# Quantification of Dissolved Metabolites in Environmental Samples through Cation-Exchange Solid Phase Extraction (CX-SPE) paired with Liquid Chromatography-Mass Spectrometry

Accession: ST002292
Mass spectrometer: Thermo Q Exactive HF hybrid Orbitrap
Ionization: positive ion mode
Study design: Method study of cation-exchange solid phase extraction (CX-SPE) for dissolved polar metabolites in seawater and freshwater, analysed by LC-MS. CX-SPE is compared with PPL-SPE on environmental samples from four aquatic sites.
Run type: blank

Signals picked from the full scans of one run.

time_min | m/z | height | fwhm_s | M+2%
9.05 | 121.076 | 1.7e4 | 7 | -
9.05 | 140.057 | 1.6e4 | 8 | -
9.09 | 140.034 | 5.4e4 | 12 | -
9.09 | 551.211 | 1.8e4 | 11 | -
9.09 | 175.098 | 1.7e4 | 16 | -
9.10 | 105.045 | 1.0e5 | 21 | -
9.10 | 257.152 | 7.7e4 | 25 | -
9.10 | 229.090 | 6.4e4 | 15 | -
9.10 | 149.060 | 2.0e4 | 23 | -
9.10 | 172.109 | 1.9e4 | 12 | -
9.10 | 143.154 | 1.8e4 | 6 | -
9.10 | 163.017 | 1.8e4 | 5 | -
9.10 | 146.081 | 1.6e4 | 26 | -
9.12 | 606.141 | 1.2e5 | 8 | -
9.12 | 256.107 | 1.1e5 | 9 | -
9.12 | 584.159 | 3.4e4 | 9 | -
9.12 | 500.597 | 3.2e4 | 7 | -
9.12 | 170.093 | 2.9e4 | 27 | -
9.12 | 556.029 | 2.7e4 | 7 | -
9.12 | 449.089 | 2.3e4 | 10 | -
9.12 | 174.113 | 2.2e4 | 33 | -
9.12 | 453.012 | 2.1e4 | 9 | -
9.12 | 178.987 | 2.0e4 | 52 | -
9.13 | 420.108 | 7.0e4 | 11 | -
9.13 | 208.133 | 4.5e4 | 18 | -
9.13 | 205.947 | 3.8e4 | 8 | -
9.13 | 153.102 | 2.0e4 | 38 | -
9.13 | 82.053 | 1.9e4 | 25 | -
9.13 | 417.035 | 1.8e4 | 7 | -
9.13 | 141.102 | 1.7e4 | 44 | -
9.15 | 105.045 | 1.0e5 | 5 | -
9.15 | 525.653 | 6.6e4 | 8 | -
9.15 | 373.071 | 3.0e4 | 8 | -
9.15 | 174.087 | 2.7e4 | 9 | -
9.15 | 176.092 | 1.8e4 | 15 | -
9.15 | 403.234 | 1.5e4 | 19 | -
9.16 | 555.631 | 2.1e4 | 6 | -
9.18 | 105.074 | 4.8e4 | 175 | -
9.18 | 136.076 | 2.3e4 | 43 | -
9.20 | 315.158 | 2.8e4 | 61 | -
9.20 | 229.166 | 2.1e4 | 13 | -
9.20 | 156.102 | 2.1e4 | 16 | -
9.20 | 126.055 | 1.7e4 | 11 | -
9.23 | 103.087 | 1.5e5 | 4 | -
9.23 | 106.053 | 5.7e4 | 8 | -
9.23 | 133.063 | 3.1e4 | 17 | -
9.23 | 462.143 | 2.7e4 | 76 | -
9.23 | 139.098 | 2.0e4 | 11 | -
9.23 | 120.056 | 2.0e4 | 16 | -
9.23 | 561.210 | 1.7e4 | 12 | -
9.23 | 110.080 | 1.6e4 | 4 | -
9.24 | 105.045 | 9.9e4 | 4 | -
9.24 | 456.156 | 3.6e4 | 19 | -
9.24 | 187.144 | 3.1e4 | 162 | -
9.24 | 216.067 | 2.7e4 | 46 | -
9.24 | 98.061 | 2.3e4 | 26 | -
9.24 | 174.149 | 2.3e4 | 12 | -
9.24 | 279.159 | 2.2e4 | 51 | -
9.24 | 155.082 | 2.1e4 | 15 | -
9.24 | 244.134 | 2.1e4 | 16 | -
9.24 | 150.113 | 2.1e4 | 60 | -
9.24 | 401.248 | 2.0e4 | 30 | -
9.24 | 113.046 | 1.8e4 | 7 | -
9.26 | 252.049 | 8.2e4 | 205 | -
9.26 | 237.076 | 2.9e4 | 127 | -
9.26 | 193.002 | 2.8e4 | 35 | -
9.26 | 485.135 | 2.7e4 | 9 | -
9.26 | 331.202 | 1.8e4 | 17 | -
9.26 | 232.027 | 1.5e4 | 6 | -
9.26 | 233.915 | 1.5e4 | 18 | -
9.27 | 474.646 | 3.1e4 | 19 | -
9.27 | 362.023 | 2.1e4 | 12 | -
9.27 | 463.136 | 2.0e4 | 12 | -
9.27 | 76.076 | 1.9e4 | 9 | -
9.27 | 403.594 | 1.8e4 | 10 | -
9.27 | 411.261 | 1.7e4 | 10 | -
9.27 | 226.211 | 1.6e4 | 16 | -
9.29 | 179.012 | 4.4e4 | 9 | -
9.29 | 579.688 | 3.1e4 | 24 | -
9.29 | 379.592 | 2.5e4 | 7 | -
9.29 | 227.762 | 2.1e4 | 57 | -
9.29 | 234.918 | 1.9e4 | 19 | -
9.29 | 403.234 | 1.9e4 | 20 | -
9.29 | 230.150 | 1.7e4 | 4 | -
9.30 | 152.071 | 3.8e4 | 16 | -
9.30 | 269.035 | 1.8e4 | 11 | -
9.30 | 91.042 | 1.6e4 | 8 | -
9.32 | 84.045 | 2.2e4 | 41 | -
9.32 | 183.040 | 2.1e4 | 6 | -
9.32 | 421.173 | 1.7e4 | 25 | -
9.34 | 148.112 | 1.6e4 | 10 | -
9.35 | 112.040 | 1.1e5 | 11 | -
9.35 | 289.176 | 3.2e4 | 41 | -
9.35 | 430.023 | 2.1e4 | 25 | -
9.35 | 292.015 | 2.1e4 | 48 | -
9.35 | 166.014 | 1.8e4 | 8 | -
9.35 | 253.059 | 1.5e4 | 10 | -
9.37 | 175.098 | 1.9e4 | 10 | -
9.37 | 175.108 | 1.8e4 | 8 | -
9.37 | 126.970 | 1.6e4 | 8 | -
9.38 | 195.114 | 2.9e4 | 4 | -
9.38 | 226.054 | 2.0e4 | 31 | -
9.38 | 168.946 | 1.9e4 | 43 | -
9.38 | 149.060 | 1.7e4 | 13 | -
9.38 | 108.081 | 1.7e4 | 8 | -
9.40 | 135.044 | 1.5e5 | 14 | -
9.40 | 107.050 | 1.2e5 | 13 | -
9.40 | 105.045 | 1.0e5 | 26 | -
9.40 | 474.145 | 7.5e4 | 25 | -
9.40 | 162.103 | 2.6e4 | 14 | -
9.40 | 121.029 | 2.0e4 | 47 | -
9.40 | 186.222 | 2.0e4 | 27 | -
9.40 | 98.985 | 1.8e4 | 28 | -
9.41 | 106.053 | 5.5e4 | 11 | -
9.41 | 209.154 | 2.3e4 | 35 | -
9.41 | 714.212 | 1.9e4 | 11 | -
9.43 | 351.991 | 4.3e4 | 10 | -
9.43 | 176.071 | 3.9e4 | 11 | -
9.43 | 316.015 | 1.6e4 | 15 | -
9.43 | 167.082 | 1.6e4 | 8 | -
9.43 | 214.180 | 1.5e4 | 7 | -
9.45 | 215.037 | 3.3e4 | 20 | -
9.45 | 166.087 | 2.0e4 | 19 | -
9.45 | 166.054 | 1.7e4 | 17 | -
9.45 | 608.668 | 1.7e4 | 10 | -
9.45 | 212.165 | 1.6e4 | 6 | -
9.46 | 294.033 | 9.2e4 | 21 | -
9.46 | 475.144 | 5.1e4 | 22 | -
9.46 | 561.083 | 4.8e4 | 9 | -
9.46 | 82.946 | 4.4e4 | 10 | -
9.46 | 563.080 | 4.0e4 | 8 | -
9.46 | 621.038 | 2.1e4 | 4 | -
9.46 | 609.667 | 1.9e4 | 7 | -
9.48 | 158.154 | 9.4e4 | 49 | -
9.48 | 349.994 | 6.2e4 | 11 | -
9.48 | 368.601 | 5.2e4 | 26 | -
9.48 | 397.580 | 4.7e4 | 8 | -
9.48 | 398.579 | 3.6e4 | 10 | -
9.48 | 409.950 | 2.1e4 | 5 | -
9.48 | 619.041 | 2.1e4 | 5 | -
9.48 | 427.558 | 2.0e4 | 6 | -
9.48 | 678.996 | 1.9e4 | 12 | -
9.49 | 80.948 | 1.1e5 | 12 | -
9.49 | 140.057 | 1.9e4 | 42 | -
9.49 | 114.055 | 1.5e4 | 11 | -
9.51 | 134.081 | 3.8e4 | 18 | -
9.51 | 466.991 | 3.0e4 | 68 | -
9.51 | 407.953 | 2.8e4 | 7 | -
9.51 | 202.180 | 2.7e4 | 21 | -
9.51 | 267.168 | 2.5e4 | 10 | -
9.51 | 138.055 | 2.3e4 | 38 | -
9.51 | 293.039 | 1.8e4 | 8 | -
9.51 | 335.158 | 1.5e4 | 9 | -
9.51 | 188.128 | 1.5e4 | 7 | -
9.52 | 257.150 | 5.5e4 | 178 | -
9.52 | 464.993 | 3.4e4 | 172 | -
9.52 | 227.175 | 3.2e4 | 17 | -
9.52 | 412.141 | 2.8e4 | 24 | -
9.52 | 143.068 | 2.7e4 | 9 | -
9.52 | 251.223 | 2.1e4 | 27 | -
9.52 | 411.261 | 1.8e4 | 24 | -
9.52 | 168.066 | 1.7e4 | 17 | -
9.52 | 154.087 | 1.7e4 | 20 | -
9.54 | 106.053 | 6.0e4 | 11 | -
9.54 | 202.108 | 5.4e4 | 16 | -
9.54 | 178.058 | 2.8e4 | 259 | -
9.54 | 162.103 | 2.5e4 | 12 | -
9.54 | 246.183 | 2.3e4 | 12 | -
9.54 | 123.081 | 2.0e4 | 26 | -
9.54 | 82.066 | 1.6e4 | 9 | -
9.56 | 69.071 | 3.2e4 | 25 | -
9.56 | 541.127 | 2.1e4 | 8 | -
9.56 | 200.103 | 2.1e4 | 16 | -
9.56 | 251.991 | 2.0e4 | 47 | -
9.56 | 140.034 | 1.9e4 | 12 | -
9.56 | 554.733 | 1.9e4 | 23 | -
9.57 | 406.603 | 5.5e4 | 9 | -
9.57 | 183.048 | 4.3e4 | 9 | -
9.57 | 133.064 | 3.5e4 | 30 | -
9.57 | 313.143 | 2.5e4 | 83 | -
9.57 | 141.114 | 2.2e4 | 14 | -
9.57 | 492.238 | 2.2e4 | 4 | -
9.57 | 463.136 | 2.1e4 | 14 | -
9.57 | 114.067 | 2.0e4 | 5 | -
9.57 | 496.221 | 1.9e4 | 15 | -
9.57 | 637.088 | 1.9e4 | 7 | -
9.57 | 238.108 | 1.8e4 | 13 | -
9.57 | 150.092 | 1.8e4 | 25 | -
9.59 | 579.130 | 1.2e5 | 8 | -
9.59 | 512.148 | 4.7e4 | 8 | -
9.59 | 158.093 | 3.9e4 | 13 | -
9.59 | 473.586 | 2.2e4 | 5 | -
9.59 | 551.210 | 2.0e4 | 7 | -
9.59 | 244.134 | 1.6e4 | 7 | -
9.60 | 229.097 | 9.6e4 | 8 | -
9.60 | 105.111 | 8.7e4 | 26 | -
9.60 | 156.954 | 6.9e4 | 8 | -
9.60 | 107.090 | 3.1e4 | 19 | -
9.60 | 426.001 | 2.8e4 | 10 | -
9.60 | 713.095 | 1.8e4 | 4 | -
